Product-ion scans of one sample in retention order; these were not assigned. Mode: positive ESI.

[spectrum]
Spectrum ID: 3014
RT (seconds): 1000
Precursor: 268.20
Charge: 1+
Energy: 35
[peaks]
208.23: 2%; 240.94: 2%; 249.76: 12%
250.99: 29%; 251.90: 100%

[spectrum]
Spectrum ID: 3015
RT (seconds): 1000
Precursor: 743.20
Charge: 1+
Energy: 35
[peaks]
278.62: 5%; 302.63: 100%; 303.63: 77%
434.66: 4%; 435.65: 4%; 448.46: 5%
449.53: 8%; 464.65: 11%; 465.64: 16%
581.42: 5%; 597.55: 15%; 610.77: 29%
611.53: 67%; 725.59: 5%

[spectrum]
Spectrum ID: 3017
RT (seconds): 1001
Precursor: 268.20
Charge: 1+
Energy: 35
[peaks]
250.88: 1%; 267.81: 100%

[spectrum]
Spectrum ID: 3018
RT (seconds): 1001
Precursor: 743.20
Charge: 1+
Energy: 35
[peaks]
302.60: 100%; 434.68: 5%; 448.48: 6%
464.63: 15%; 580.75: 3%; 596.57: 10%
610.47: 56%

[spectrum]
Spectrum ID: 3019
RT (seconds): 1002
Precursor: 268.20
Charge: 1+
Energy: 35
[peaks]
150.64: 3%; 208.62: 2%; 210.96: 5%
249.83: 5%; 250.77: 22%; 251.89: 100%

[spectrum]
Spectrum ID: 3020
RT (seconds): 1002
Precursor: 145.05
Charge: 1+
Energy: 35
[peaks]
142.15: 100%; 142.89: 68%

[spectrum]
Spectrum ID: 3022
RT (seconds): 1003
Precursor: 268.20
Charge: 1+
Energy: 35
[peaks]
250.89: 100%

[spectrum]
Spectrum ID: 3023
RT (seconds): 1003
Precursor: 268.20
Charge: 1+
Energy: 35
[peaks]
208.92: 5%; 233.93: 4%; 249.84: 11%
250.74: 30%; 251.86: 100%

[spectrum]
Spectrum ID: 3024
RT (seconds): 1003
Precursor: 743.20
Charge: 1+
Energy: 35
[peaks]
278.58: 2%; 302.65: 100%; 434.71: 4%
448.49: 5%; 464.56: 15%; 580.65: 4%
596.57: 10%; 610.01: 10%; 610.64: 49%

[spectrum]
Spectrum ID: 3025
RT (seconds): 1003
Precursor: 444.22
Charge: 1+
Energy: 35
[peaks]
264.47: 22%; 425.12: 10%; 426.12: 100%

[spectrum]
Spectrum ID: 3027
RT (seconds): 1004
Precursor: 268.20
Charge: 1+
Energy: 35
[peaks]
250.82: 100%

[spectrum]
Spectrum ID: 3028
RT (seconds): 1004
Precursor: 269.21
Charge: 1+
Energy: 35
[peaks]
268.73: 100%

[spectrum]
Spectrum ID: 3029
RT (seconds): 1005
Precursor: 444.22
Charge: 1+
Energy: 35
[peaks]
264.55: 17%; 424.87: 4%; 426.05: 100%

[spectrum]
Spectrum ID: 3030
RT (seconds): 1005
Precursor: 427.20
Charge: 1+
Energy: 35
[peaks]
184.73: 16%; 202.65: 21%; 264.56: 100%
268.73: 19%; 295.37: 29%; 296.66: 20%
314.01: 25%; 314.72: 95%; 354.27: 11%
397.49: 8%; 408.71: 78%

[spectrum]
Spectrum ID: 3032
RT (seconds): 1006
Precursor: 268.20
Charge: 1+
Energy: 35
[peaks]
267.78: 100%

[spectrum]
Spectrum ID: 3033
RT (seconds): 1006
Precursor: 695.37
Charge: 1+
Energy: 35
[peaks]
694.95: 100%

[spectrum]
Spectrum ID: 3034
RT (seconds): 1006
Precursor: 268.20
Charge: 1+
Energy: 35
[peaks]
138.77: 2%; 150.87: 2%; 222.82: 5%
240.71: 4%; 248.80: 2%; 249.74: 14%
250.66: 31%; 251.92: 100%; 254.85: 2%

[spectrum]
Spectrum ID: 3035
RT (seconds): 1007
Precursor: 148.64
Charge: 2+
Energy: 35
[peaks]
139.79: 87%; 168.39: 100%

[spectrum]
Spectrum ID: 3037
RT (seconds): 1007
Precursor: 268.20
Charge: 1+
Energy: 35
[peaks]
247.09: 3%; 250.85: 100%

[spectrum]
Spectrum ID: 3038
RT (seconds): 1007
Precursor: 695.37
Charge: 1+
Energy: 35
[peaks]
694.98: 100%

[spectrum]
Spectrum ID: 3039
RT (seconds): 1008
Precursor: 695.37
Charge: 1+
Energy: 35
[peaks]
266.85: 23%; 267.96: 22%; 469.01: 15%
475.84: 21%; 516.07: 81%; 531.84: 23%
534.35: 23%; 575.86: 18%; 636.02: 37%
660.45: 53%; 661.19: 27%; 677.31: 65%
678.22: 100%; 679.23: 29%

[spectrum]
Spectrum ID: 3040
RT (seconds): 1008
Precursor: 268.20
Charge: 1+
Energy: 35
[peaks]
114.54: 2%; 206.60: 4%; 210.29: 2%
228.68: 4%; 250.22: 19%; 250.88: 19%
251.91: 100%

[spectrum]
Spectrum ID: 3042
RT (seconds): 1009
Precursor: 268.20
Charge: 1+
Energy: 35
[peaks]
250.89: 100%

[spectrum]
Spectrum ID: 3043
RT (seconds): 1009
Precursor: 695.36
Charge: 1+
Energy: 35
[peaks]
694.92: 100%

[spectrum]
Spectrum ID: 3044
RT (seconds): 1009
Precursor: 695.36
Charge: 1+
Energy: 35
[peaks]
283.63: 19%; 377.64: 100%; 410.59: 20%
448.04: 49%; 460.16: 32%; 481.73: 19%
486.71: 57%; 499.95: 21%; 515.66: 39%
533.00: 70%; 673.06: 28%; 677.51: 43%
678.63: 34%; 680.26: 37%

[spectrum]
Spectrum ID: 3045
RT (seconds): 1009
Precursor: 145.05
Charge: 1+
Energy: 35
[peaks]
131.11: 1%; 134.99: 1%; 144.71: 100%

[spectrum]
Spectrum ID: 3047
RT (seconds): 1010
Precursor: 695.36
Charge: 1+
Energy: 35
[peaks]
694.98: 100%

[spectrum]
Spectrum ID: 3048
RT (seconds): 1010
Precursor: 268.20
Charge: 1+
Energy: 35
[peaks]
250.81: 100%

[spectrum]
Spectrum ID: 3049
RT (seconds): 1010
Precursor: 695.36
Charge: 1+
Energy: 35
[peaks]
234.55: 53%; 304.78: 32%; 363.69: 79%
407.03: 38%; 475.27: 38%; 513.70: 62%
516.24: 100%; 547.62: 35%; 576.05: 61%
640.49: 41%; 649.83: 63%; 678.10: 94%
679.34: 29%; 680.14: 33%

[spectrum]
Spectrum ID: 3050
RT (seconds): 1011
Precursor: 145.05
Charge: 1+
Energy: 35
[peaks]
144.55: 100%

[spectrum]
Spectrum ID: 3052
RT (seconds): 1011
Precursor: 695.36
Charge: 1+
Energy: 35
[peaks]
695.00: 100%

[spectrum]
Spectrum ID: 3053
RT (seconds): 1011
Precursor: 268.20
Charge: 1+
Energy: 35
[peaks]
250.85: 100%

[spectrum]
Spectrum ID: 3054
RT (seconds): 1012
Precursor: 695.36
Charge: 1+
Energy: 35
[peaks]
293.54: 42%; 386.57: 32%; 426.82: 32%
429.77: 52%; 528.66: 40%; 533.94: 37%
559.76: 36%; 597.86: 38%; 612.03: 86%
660.56: 69%; 662.04: 75%; 664.20: 82%
678.31: 33%; 679.93: 100%

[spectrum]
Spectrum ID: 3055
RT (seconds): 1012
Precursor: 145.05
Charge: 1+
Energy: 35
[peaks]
131.17: 100%

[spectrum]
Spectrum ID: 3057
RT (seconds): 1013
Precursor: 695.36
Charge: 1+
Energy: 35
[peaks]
694.97: 100%

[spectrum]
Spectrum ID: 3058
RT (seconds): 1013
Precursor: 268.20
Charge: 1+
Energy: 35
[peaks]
250.80: 100%

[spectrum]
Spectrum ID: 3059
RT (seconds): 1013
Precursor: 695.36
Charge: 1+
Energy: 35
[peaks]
268.75: 20%; 486.44: 24%; 498.07: 16%
532.94: 27%; 533.65: 19%; 597.07: 17%
649.19: 44%; 649.90: 20%; 651.72: 40%
661.24: 55%; 677.90: 54%; 678.75: 100%
680.03: 31%; 687.30: 19%

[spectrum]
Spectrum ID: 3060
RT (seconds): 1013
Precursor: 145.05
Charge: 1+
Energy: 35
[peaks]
96.90: 100%

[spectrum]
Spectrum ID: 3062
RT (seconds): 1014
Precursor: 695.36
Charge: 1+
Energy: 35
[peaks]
694.97: 100%

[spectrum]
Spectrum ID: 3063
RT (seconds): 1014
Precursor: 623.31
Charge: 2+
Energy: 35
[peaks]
294.54: 15%; 324.60: 4%; 451.79: 3%
455.81: 8%; 456.55: 19%; 466.75: 3%
486.18: 3%; 532.79: 12%; 547.58: 3%
609.97: 23%; 611.16: 5%; 613.89: 5%
771.90: 100%; 773.04: 41%

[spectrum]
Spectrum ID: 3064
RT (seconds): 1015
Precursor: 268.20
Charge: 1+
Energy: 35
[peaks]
250.81: 100%

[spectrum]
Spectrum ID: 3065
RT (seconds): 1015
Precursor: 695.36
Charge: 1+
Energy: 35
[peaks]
377.59: 52%; 395.82: 21%; 447.11: 20%
476.01: 39%; 530.86: 41%; 531.95: 14%
533.16: 24%; 534.09: 20%; 601.59: 14%
633.47: 33%; 649.76: 39%; 662.69: 28%
673.58: 29%; 678.26: 100%

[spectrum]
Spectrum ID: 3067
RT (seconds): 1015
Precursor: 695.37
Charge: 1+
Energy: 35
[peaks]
695.02: 100%

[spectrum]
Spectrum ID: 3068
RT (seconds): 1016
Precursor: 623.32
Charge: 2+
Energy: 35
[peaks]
294.52: 11%; 324.61: 7%; 455.56: 2%
456.22: 17%; 486.53: 2%; 532.77: 3%
609.95: 21%; 611.14: 3%; 753.91: 3%
771.96: 100%; 772.94: 23%

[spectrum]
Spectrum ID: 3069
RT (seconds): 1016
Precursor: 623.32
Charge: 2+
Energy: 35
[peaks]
294.54: 15%; 295.60: 4%; 324.59: 5%
456.24: 24%; 457.36: 6%; 532.56: 4%
533.38: 5%; 609.94: 17%; 611.04: 17%
613.78: 3%; 624.99: 7%; 755.07: 4%
772.01: 85%; 772.97: 100%

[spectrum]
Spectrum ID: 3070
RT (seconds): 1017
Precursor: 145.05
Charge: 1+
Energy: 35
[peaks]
144.52: 100%

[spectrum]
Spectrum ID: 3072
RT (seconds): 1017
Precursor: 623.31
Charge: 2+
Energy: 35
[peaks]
294.60: 12%; 324.53: 3%; 456.29: 20%
457.41: 3%; 532.85: 5%; 591.99: 4%
609.90: 12%; 611.05: 6%; 613.68: 4%
623.06: 27%; 753.88: 3%; 771.95: 100%
773.07: 26%

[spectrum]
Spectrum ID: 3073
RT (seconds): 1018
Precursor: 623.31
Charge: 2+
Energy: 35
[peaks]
294.61: 15%; 295.72: 5%; 324.53: 5%
455.76: 7%; 456.43: 20%; 457.34: 7%
532.68: 7%; 609.93: 20%; 610.98: 14%
622.93: 18%; 624.94: 11%; 754.03: 5%
771.95: 77%; 772.94: 100%

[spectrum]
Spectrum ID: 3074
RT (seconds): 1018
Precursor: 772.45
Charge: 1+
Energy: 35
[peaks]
592.07: 5%; 754.03: 100%; 755.05: 40%

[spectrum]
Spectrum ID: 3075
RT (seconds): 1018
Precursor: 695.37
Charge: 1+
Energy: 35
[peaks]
694.97: 100%

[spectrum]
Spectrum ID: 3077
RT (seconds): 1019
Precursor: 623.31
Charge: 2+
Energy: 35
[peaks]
294.55: 15%; 324.54: 4%; 455.72: 5%
456.46: 18%; 457.47: 3%; 532.82: 9%
547.91: 3%; 609.95: 29%; 611.05: 6%
613.71: 6%; 614.45: 2%; 754.07: 5%
771.98: 100%; 773.02: 63%

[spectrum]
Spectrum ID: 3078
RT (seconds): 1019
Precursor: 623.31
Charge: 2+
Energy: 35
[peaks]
294.52: 17%; 295.57: 4%; 324.58: 5%
455.71: 5%; 456.44: 20%; 457.48: 7%
533.27: 12%; 609.95: 21%; 611.09: 15%
613.55: 3%; 624.83: 19%; 753.99: 4%
772.02: 83%; 773.00: 100%

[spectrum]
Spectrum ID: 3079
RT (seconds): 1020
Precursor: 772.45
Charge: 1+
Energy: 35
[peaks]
592.10: 4%; 754.05: 100%; 755.12: 35%

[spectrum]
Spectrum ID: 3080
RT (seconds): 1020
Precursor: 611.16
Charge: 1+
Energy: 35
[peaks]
286.66: 100%; 448.54: 27%; 593.01: 7%
610.86: 86%

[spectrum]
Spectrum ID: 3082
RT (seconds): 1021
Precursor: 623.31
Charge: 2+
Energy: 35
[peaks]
294.67: 15%; 324.50: 6%; 452.17: 3%
456.30: 31%; 457.45: 9%; 466.82: 3%
533.20: 3%; 610.02: 17%; 610.99: 10%
613.44: 5%; 614.68: 5%; 754.03: 3%
771.93: 100%; 772.99: 70%

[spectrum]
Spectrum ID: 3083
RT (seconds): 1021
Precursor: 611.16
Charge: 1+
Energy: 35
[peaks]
286.64: 100%; 448.56: 27%; 591.99: 2%
593.01: 6%; 610.91: 75%

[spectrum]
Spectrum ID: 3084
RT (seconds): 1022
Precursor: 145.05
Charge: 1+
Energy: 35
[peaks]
125.97: 100%

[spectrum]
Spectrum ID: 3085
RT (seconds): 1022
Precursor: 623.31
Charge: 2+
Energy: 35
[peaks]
294.56: 17%; 295.65: 4%; 324.55: 7%
456.37: 18%; 457.34: 7%; 466.95: 4%
532.58: 6%; 533.39: 6%; 609.87: 11%
611.08: 19%; 614.25: 5%; 623.08: 8%
772.02: 53%; 772.97: 100%

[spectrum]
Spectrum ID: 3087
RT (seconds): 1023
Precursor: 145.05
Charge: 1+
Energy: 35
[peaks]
144.51: 100%

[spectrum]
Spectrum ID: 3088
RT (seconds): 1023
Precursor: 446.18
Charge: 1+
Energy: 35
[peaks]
283.67: 100%

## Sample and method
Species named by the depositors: Solanum lycopersicum
MS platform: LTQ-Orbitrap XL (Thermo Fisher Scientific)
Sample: organism: Solanum lycopersicum; cultivar: Micro-Tom; tissue: fruit
Study: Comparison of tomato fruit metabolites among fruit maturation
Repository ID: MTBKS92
